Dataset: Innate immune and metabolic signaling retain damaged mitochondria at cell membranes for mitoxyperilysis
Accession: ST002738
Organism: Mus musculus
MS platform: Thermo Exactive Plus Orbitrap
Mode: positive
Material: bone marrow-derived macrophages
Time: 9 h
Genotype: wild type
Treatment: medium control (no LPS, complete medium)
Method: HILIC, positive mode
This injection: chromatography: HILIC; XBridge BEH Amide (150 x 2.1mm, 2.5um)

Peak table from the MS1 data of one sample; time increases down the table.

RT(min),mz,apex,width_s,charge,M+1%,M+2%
17.96,888.0384,1.5e6,16,-,-,-
17.96,578.4773,1.5e6,11,-,-,-
17.96,674.0318,1.0e6,13,-,-,-
17.96,619.4778,9.7e5,13,2,38,-
17.96,783.4826,9.4e5,11,-,-,-
17.96,660.4793,9.2e5,13,-,-,-
17.96,652.0509,9.1e5,9,-,-,-
17.96,106.0498,8.8e5,16,-,-,-
17.96,373.9567,8.0e5,11,-,-,-
17.96,883.9350,7.9e5,18,-,-,-
17.96,742.4823,7.1e5,13,-,-,-
17.96,537.4765,6.6e5,18,-,-,-
17.96,824.4848,5.5e5,13,-,-,-
17.96,296.9716,5.3e5,11,-,-,-
17.96,578.9789,4.2e5,7,-,-,-
17.96,701.5222,4.2e5,16,-,-,-
17.96,269.9719,3.7e5,11,-,-,-
17.96,474.4655,3.1e5,13,-,-,-
17.96,624.9834,3.0e5,9,-,-,-
18.00,724.0331,3.0e6,16,1,19,-
18.00,232.0164,2.3e6,13,-,-,-
18.00,806.0357,2.1e6,16,1,25,-
18.00,473.9638,1.5e6,27,-,-,-
18.00,515.4672,1.2e6,31,-,-,-
18.00,728.5146,8.6e5,9,-,-,-
18.00,696.0142,8.4e5,9,-,-,-
18.00,646.5120,8.4e5,9,-,-,-
18.00,701.4802,6.2e5,16,-,-,-
18.00,802.9766,5.8e5,25,-,-,-
18.00,159.9957,4.8e5,11,-,-,-
18.00,825.0280,4.1e5,16,-,-,-
18.00,865.4849,3.9e5,13,-,-,-
18.00,496.4742,3.9e5,13,-,-,-
18.00,761.4315,3.6e5,11,-,-,-
18.03,720.4732,1.5e6,29,-,-,-
18.03,824.5267,8.4e5,16,-,-,-
18.03,865.5272,7.8e5,13,2,59,-
18.03,742.5233,6.1e5,13,-,-,-
18.03,783.5242,5.1e5,18,2,51,-
18.07,342.0292,3.2e6,9,-,-,-
18.07,506.0356,2.7e6,9,-,-,-
18.07,842.9749,2.3e6,31,1,22,-
18.07,597.4697,2.3e6,31,-,-,-
18.07,679.4712,2.2e6,31,-,-,-
18.07,556.4680,1.9e6,31,2,42,-
18.07,802.4761,1.4e6,29,-,-,-
18.07,752.0426,1.4e6,11,-,-,-
18.07,216.0629,8.7e5,9,-,-,-
18.07,889.0412,3.4e5,16,-,-,-
18.07,608.9906,2.4e5,16,-,-,-
18.11,801.9742,3.1e6,29,-,-,-
18.11,883.9768,2.0e6,29,2,59,-
18.11,761.4736,1.5e6,27,-,-,-
18.11,505.0366,1.3e6,20,-,-,-
18.11,160.1331,7.6e5,9,-,-,-
18.11,269.1153,6.1e5,16,-,-,-
18.11,515.9681,5.2e5,58,-,-,-
18.11,105.0209,3.6e5,16,-,-,-
18.15,341.0299,2.7e6,20,-,-,-
18.15,587.0390,1.5e6,18,-,-,-
18.15,679.5130,1.3e6,52,-,-,-
18.15,423.0330,1.2e6,18,-,-,-
18.15,843.4763,9.8e5,29,2,54,-
18.15,259.0271,8.4e5,18,-,-,-
18.15,669.0421,6.4e5,18,-,-,-
18.15,871.9925,4.4e5,25,-,-,-
18.15,155.0426,4.4e5,20,-,-,-
18.15,256.9168,3.6e5,16,-,-,-
18.15,420.9228,3.5e5,9,-,-,-
18.15,338.9196,3.1e5,16,-,-,-
18.15,212.9533,2.8e5,13,-,-,-
18.15,833.0468,2.7e5,13,-,-,-
18.15,354.0081,2.7e5,9,-,-,-
18.15,185.1811,2.6e5,47,-,-,-
18.15,253.9738,2.6e5,52,-,-,-
18.15,630.9611,2.3e5,18,-,-,-
18.18,802.5174,3.3e6,54,1,10,-
18.18,843.5179,3.1e6,54,-,-,-
18.18,751.0429,4.6e5,20,-,-,-
18.18,790.4906,3.7e5,50,-,-,-
18.18,548.0793,2.5e5,9,-,-,-
18.18,820.9702,2.4e5,11,-,-,-
18.18,223.0938,2.3e5,22,-,-,-
18.22,638.0106,1.9e6,56,1,15,-
18.22,220.0666,6.4e5,11,-,-,-
18.22,626.4846,3.9e5,13,-,-,-
18.22,269.0452,3.7e5,16,-,-,-
18.22,198.0848,3.2e5,11,-,-,-
18.22,571.2931,2.9e5,9,-,-,-
18.26,720.5148,2.0e6,56,1,15,-
18.26,597.9712,8.1e5,31,-,-,-
18.26,638.9713,7.5e5,49,-,-,-
18.26,384.0720,5.1e5,13,-,-,-
18.26,818.9730,4.7e5,22,-,-,-
18.26,630.0804,2.9e5,9,-,-,-
18.26,90.6390,2.7e5,98,-,-,-
18.26,872.4934,2.7e5,13,-,-,-
18.26,713.0043,2.6e5,11,-,-,-
18.26,234.9351,2.2e5,18,-,-,-
18.29,368.0221,9.5e5,16,-,-,-
